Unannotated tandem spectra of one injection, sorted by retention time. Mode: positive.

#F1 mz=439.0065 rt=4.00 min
132.9907 52
141.1028 21
149.1339 61
176.8721 35
177.0786 13
184.0235 52
213.0991 100
214.1075 29
218.9044 60
221.0918 25
226.0706 40
226.9182 47
239.0538 47
247.1028 43
300.8787 32
339.2160 27
341.9561 23
409.7347 38
410.6740 52
416.1004 30
437.2090 61
437.2508 52

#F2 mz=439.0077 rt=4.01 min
109.1017 19
113.9206 23
123.0880 18
123.1277 23
131.9531 10
133.0872 19
179.0174 20
182.8188 22
185.9917 16
192.0304 26
213.1011 100
213.8282 5
214.0990 20
214.8626 5
220.0190 24
221.1267 24
233.0424 19
242.9098 22
255.0792 22
260.1385 14
261.0670 25
272.3286 24
274.0228 14
295.0865 15
319.9383 23
333.1440 13
334.0892 19
359.4354 16
383.9786 18
413.1059 24
422.1556 25
436.1654 20
437.2351 19

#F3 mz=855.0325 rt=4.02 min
160.0931 2
211.0925 2
213.0970 13
214.0993 3
286.2373 3
313.7211 2
332.2583 2
367.8992 3
368.6975 2
392.4291 4
406.8917 3
409.0666 2
411.8205 5
421.3136 3
434.5334 3
436.7725 3
437.4424 3
438.9548 3
439.0257 3
439.0799 2
439.1538 100
439.9603 3
440.1588 26
441.1675 8
450.9743 3
494.7394 2
518.1177 2
572.9733 3
606.7288 2
648.1720 2
685.4133 3
847.7620 3

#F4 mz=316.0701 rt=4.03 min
126.8345 15
149.0611 3
153.8791 8
160.0849 100
161.0767 19
165.0772 8
203.0820 11
221.8443 13
228.1474 19
229.1575 15
271.1418 15
271.1635 29
272.1776 9
295.1925 10

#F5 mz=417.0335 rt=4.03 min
130.0659 3
133.0523 3
146.0607 12
148.0751 4
158.0607 4
160.0761 29
161.0801 4
172.0745 5
174.0912 16
189.1015 20
190.1003 2
191.1165 5
217.0973 100
218.1006 12
235.1075 17
236.1107 3
260.1397 68
261.1418 9

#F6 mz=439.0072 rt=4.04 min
121.0210 53
146.0603 55
190.1045 49
192.2316 43
213.1028 100
214.1075 88
215.1017 48
216.7834 57
217.0941 52
222.0398 56
231.0472 47
231.0714 45
235.0761 69
237.0607 77
238.0884 63
242.0201 49
259.9520 48
261.1439 51
263.0643 47
265.8575 61
276.7109 41
282.1241 44
303.8896 69
309.1267 68
309.2527 83
316.1189 44
327.8899 55
332.1201 44
341.3233 48
345.2389 44
355.0076 67
406.3214 51
410.8352 61
423.2272 57
433.9647 43
437.2339 41

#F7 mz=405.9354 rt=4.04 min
108.1246 17
115.9454 22
130.0645 12
133.0136 17
146.0173 29
148.0764 80
149.0828 17
156.9456 7
158.0647 25
161.0892 18
172.9579 22
182.1464 14
186.9210 20
191.0799 17
191.1176 100
192.1214 20
202.9513 17
203.9989 22
217.0589 18
228.8832 17
247.0777 15
265.0274 16
270.9867 19
338.1318 5
342.6593 8
353.0111 20
403.2341 13

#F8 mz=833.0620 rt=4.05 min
100.9185 22
140.8782 17
156.0592 13
197.9890 12
217.0945 34
218.0953 23
235.1127 17
258.1709 20
260.1383 100
261.1392 25
262.1355 16
288.1381 70
289.1334 33
301.8218 17
338.0256 15
416.3521 18
417.1735 60
418.1775 24
439.1432 65
440.1673 47
441.1671 16
444.1528 16
449.5295 22
460.9995 24
471.1007 13
479.3616 14
481.2416 20
519.1234 17
558.1017 16
609.9730 15
613.9216 21
668.9635 12
673.0622 18
688.5634 16
705.9850 18
712.5046 13

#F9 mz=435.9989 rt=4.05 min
133.0504 33
138.0951 43
138.9478 50
148.0751 51
163.8799 33
168.0798 30
189.1087 32
190.1017 30
191.1196 53
191.1404 31
199.0742 27
207.0806 37
213.1015 100
217.0976 37
218.0953 40
228.0635 41
231.1017 32
235.0853 32
253.1366 35
255.0942 39
257.0912 34
259.9873 42
260.1391 65
263.0676 46
290.9944 28
291.0793 41
298.0956 30
316.0901 44
316.9865 29
323.0284 34
330.9061 32
366.8002 37
387.6608 51
395.9139 32
430.1174 30
431.4145 40

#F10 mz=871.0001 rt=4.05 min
127.8582 18
255.1037 32
319.0984 28
330.6636 21
346.9056 28
434.8524 11
439.1550 70
439.7344 12
440.1703 44
448.4204 8
454.8240 26
455.1261 100
456.1366 67
456.4511 15
457.0211 25
457.1454 21
457.1729 39
457.9193 24
483.4927 21
509.7655 24
530.9989 22
532.7477 26
592.7010 20
596.1559 28
647.8876 20
649.9866 13
663.7590 19
686.3299 32
687.8011 11
738.8173 19
775.0808 26
869.3967 23

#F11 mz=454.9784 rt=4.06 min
149.0123 35
161.0235 40
170.0465 32
181.0414 13
214.9148 48
233.0724 15
236.0780 31
261.1020 32
269.0668 100
273.0086 39
304.0908 43
341.2496 17
367.0631 36
405.9442 28
423.1042 48

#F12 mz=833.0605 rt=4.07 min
146.1087 11
213.1012 11
217.1003 11
218.0981 9
235.1113 20
250.3167 8
260.1385 100
261.1401 8
262.1579 9
288.1347 19
289.1336 11
302.0742 10
349.8550 10
416.9369 13
417.0995 8
417.1790 22
418.1781 10
419.1833 10
436.9174 9
439.1540 37
440.1576 38
441.1586 8
445.2204 10
455.1337 9
474.1466 11
491.1241 8
531.8430 10
533.8966 8
589.1496 8
627.6822 7
688.6467 8
694.8550 8
758.6729 8
807.9756 8
811.0108 11
826.9014 8

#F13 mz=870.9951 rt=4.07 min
159.8714 14
211.0749 10
214.1041 11
231.1076 15
246.1992 13
266.0392 11
271.2029 12
271.8687 12
356.2573 11
374.0782 16
412.0413 12
413.0325 11
419.0244 16
435.1952 17
439.0751 12
439.1517 33
440.1558 15
440.2102 10
455.1249 26
456.1107 11
456.1266 10
457.1671 100
458.1767 25
458.3153 10
459.1636 13
475.9990 12
551.7206 12
552.0151 18
568.9681 13
575.1899 15
617.2891 12
618.0657 13
669.5605 17
677.0282 11
678.3484 12
784.0439 11

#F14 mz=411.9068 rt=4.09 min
118.1460 61
146.0654 70
153.0505 51
158.0121 70
160.0836 91
172.8847 86
174.1037 49
189.1055 89
211.8564 70
213.0997 84
217.1096 74
218.0188 63
225.0777 70
237.0669 58
238.0945 53
240.0610 54
254.0621 72
260.1369 100
263.0740 77
265.7472 82
316.8306 74
341.2314 68
392.9888 49
410.0421 91
410.2021 37

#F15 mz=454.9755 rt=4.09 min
138.0296 85
158.0647 82
169.0437 57
188.0656 67
209.0414 66
211.0820 96
217.1322 81
219.0633 63
226.0585 66
242.9933 39
255.1037 45
304.0978 58
320.0626 25
387.0536 33
392.8586 100
395.7159 48
414.0526 61
428.0807 52
430.1339 61
435.2094 61
446.1053 48

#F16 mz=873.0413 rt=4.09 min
120.8897 4
151.1727 4
180.1321 5
184.1747 4
213.1039 4
235.0944 5
254.1119 5
266.2828 4
297.8654 4
350.3579 4
372.2098 4
378.6770 4
392.4366 4
393.9955 6
397.1504 6
413.0529 4
435.1970 4
439.1546 100
439.4381 4
440.1561 38
441.1652 12
441.3218 4
442.1501 5
455.1293 21
455.2273 4
456.1328 7
457.1727 92
458.0233 5
458.1764 30
459.1796 8
463.1410 4
507.0236 5
508.4946 4
605.3660 4
686.9714 4
707.0483 4

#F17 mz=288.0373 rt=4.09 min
107.0511 41
123.0371 30
126.9801 17
133.0435 34
134.0993 21
135.0446 52
143.0337 37
151.0381 43
155.0539 33
170.1530 39
179.0365 100
180.0386 24
217.0003 5
217.1000 83
246.0807 47
255.0815 60
273.1336 28

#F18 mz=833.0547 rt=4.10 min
123.8996 3
131.0674 3
138.0624 3
148.8569 3
174.0905 3
186.9291 3
191.1167 9
206.0194 3
208.9061 3
213.0950 4
217.0984 8
218.1011 3
235.1066 8
260.1392 100
260.1750 4
261.1399 23
262.1375 5
288.1338 48
289.1417 14
293.2974 3
307.2434 3
311.1702 4
351.0661 4
386.4313 4
411.7151 3
413.0691 3
417.1733 31
418.1731 10
419.1833 4
439.1536 25
440.1573 21
441.1538 7
442.1489 3
452.9074 3
457.1789 3
543.0690 4

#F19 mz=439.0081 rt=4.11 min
108.0397 11
116.0611 10
117.0667 11
121.8829 12
144.8196 11
146.0584 33
147.0655 16
148.0681 14
150.0515 10
151.9641 11
160.0735 12
162.0834 11
165.1613 10
173.0809 11
189.1014 34
190.1104 33
191.1093 13
213.0985 100
214.0984 11
221.9952 10
233.1203 12
247.0681 10
252.0515 10
257.0942 10
260.1381 10
261.0620 13
272.0658 11
292.0000 13
298.0945 11
299.0825 11
313.1638 10
320.0695 11
362.7403 13
413.1215 15
436.2003 18
437.1982 16

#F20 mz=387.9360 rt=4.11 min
117.0548 3
130.0621 3
132.0454 4
132.0790 3
133.0517 8
134.0573 3
144.0790 2
146.0594 20
146.0947 3
147.0631 7
148.0748 13
149.0760 2
158.0603 10
159.0650 6
160.0753 46
161.0812 7
162.0857 2
172.0733 7
174.0909 31
175.0934 2
188.0692 4
189.1014 30
190.1031 4
191.1169 5
217.0973 100
218.0997 11
235.1080 5
236.1069 2

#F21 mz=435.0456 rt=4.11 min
122.0627 8
128.9004 3
132.0415 4
133.0509 9
134.0605 5
144.8508 3
145.0865 3
146.0604 30
147.0660 16
148.0702 3
159.0815 4
160.0752 15
161.0763 7
172.0755 12
173.0827 28
174.0868 8
175.0424 4
176.0814 4
189.1022 100
190.0662 4
190.1045 16
191.0830 4
191.1143 12
203.1221 3
213.0944 4
217.0850 11
218.0991 5
232.1202 10
245.0835 7
247.0932 3
260.1385 4
264.1182 3
316.1044 3
323.6935 3
376.8780 3
403.3378 3

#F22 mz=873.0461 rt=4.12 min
213.1000 6
214.1007 2
231.1046 3
316.1789 2
327.3566 2
330.1678 2
415.7916 3
436.1952 3
439.1541 100
440.1552 24
441.1601 2
455.1203 4
456.1308 5
457.1741 70
457.2385 3
458.1744 15
459.1628 4

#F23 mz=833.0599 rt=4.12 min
130.0508 10
151.0332 8
160.0928 11
161.1548 10
175.8200 10
176.8084 8
176.9037 10
191.1238 9
199.9034 9
202.7613 10
217.0932 16
223.0908 8
227.0586 8
240.7243 11
260.1392 100
261.1444 34
287.8251 9
288.1330 66
377.9529 8
387.0769 8
413.0622 10
415.2196 8
417.1701 57
418.1723 15
419.1680 8
437.7040 8
439.1544 44
440.1551 42
440.6612 10
441.1562 19
442.1573 10
443.1653 14
445.1664 15
495.0087 8
514.0161 8
537.8680 9

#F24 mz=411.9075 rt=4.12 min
133.9817 31
161.1649 21
174.0905 14
178.0252 16
184.9425 24
190.0989 22
213.0893 28
214.1044 25
217.1123 29
217.1732 24
218.1686 9
231.0441 22
235.1166 31
236.8829 24
241.0827 23
260.1509 21
272.0623 19
280.0780 14
282.1269 28
317.8799 15
321.1422 31
331.2065 19
348.1706 22
409.6901 22
410.0439 100

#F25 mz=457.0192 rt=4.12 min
131.0309 25
139.0721 24
146.0509 20
157.0453 36
168.0462 31
169.8701 25
176.9620 20
190.1044 18
198.0533 31
201.0024 18
211.0832 100
212.0867 16
228.0618 23
232.0889 18
234.0366 23
254.0981 23
255.1099 24
257.1357 24
260.8608 15
286.0961 37
288.1155 9
297.0861 27
298.1024 18
300.1022 19
302.8876 17
303.1059 19
328.3656 16
338.0654 33
350.0300 24
355.1049 23
373.9049 14
374.2860 11
397.9240 12
422.0445 14
435.1885 25
450.5004 19

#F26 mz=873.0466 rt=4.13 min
120.0899 5
211.0845 11
212.0822 4
213.0976 4
214.1072 3
246.0523 4
259.9485 4
286.1054 4
304.7642 4
315.9345 4
334.8856 4
377.4382 4
380.4253 3
410.0363 4
415.2436 5
416.1810 4
420.2798 4
421.1493 3
423.9804 4
436.1927 6
439.1534 100
440.1535 25
441.1596 5
444.3955 5
456.2295 4
457.0898 4
457.1725 59
458.1715 31
459.1761 7
460.0891 4
464.8185 3
496.8078 4
527.9711 4
528.0534 4
568.1703 5
756.9409 4

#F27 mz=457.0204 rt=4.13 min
106.0628 17
130.0939 15
144.0374 21
146.0725 23
147.0580 24
149.0219 28
168.0502 28
170.1320 21
187.0350 20
189.9616 24
191.1099 32
194.1762 21
200.0018 25
211.0843 100
219.1132 24
229.0967 30
231.2436 17
247.0867 25
254.0767 23
254.1027 22
255.0780 21
255.1056 25
283.2343 23
286.0980 47
307.2954 21
313.2200 19
327.2735 19
372.0366 32
383.8412 13
388.0602 19
396.7622 13
420.9737 12
435.8901 18
437.2333 15
454.6664 24

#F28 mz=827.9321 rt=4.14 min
105.8764 4
213.0959 7
217.0980 7
218.0979 7
235.1100 6
282.8593 4
300.8644 4
301.8318 4
323.8047 4
325.9535 3
371.3459 4
379.0097 4
390.0601 6
392.1642 4
408.9851 4
410.0505 9
411.0663 5
412.0403 14
435.1934 5
436.1922 8
438.3244 5
438.7205 4
438.7495 6
439.1553 100
439.2644 4
439.2940 4
440.1562 40
441.1511 4
456.1444 3
457.1759 6
458.1603 6
464.0208 4
576.0728 4
629.8626 4
697.5905 3
825.9439 4

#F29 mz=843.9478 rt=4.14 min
211.0856 3
254.0984 2
410.0468 11
412.0465 9
413.0455 2
457.1713 100
458.1747 37
459.1774 7

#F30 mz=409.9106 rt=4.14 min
130.9921 55
149.8126 66
153.0134 9
163.9943 72
164.1065 47
175.0791 72
178.0065 83
195.0925 41
196.0305 60
213.1050 92
237.0666 100
247.0680 40
264.7421 91
280.0511 70
308.9024 51
313.6745 81
326.1655 89
330.0771 45
338.9004 55
346.3123 53

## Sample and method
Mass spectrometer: maXis
Method: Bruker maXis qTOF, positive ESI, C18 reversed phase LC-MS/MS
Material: natural product library compound MLS001075745
Run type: standard
Title: NIH Natural Products Library
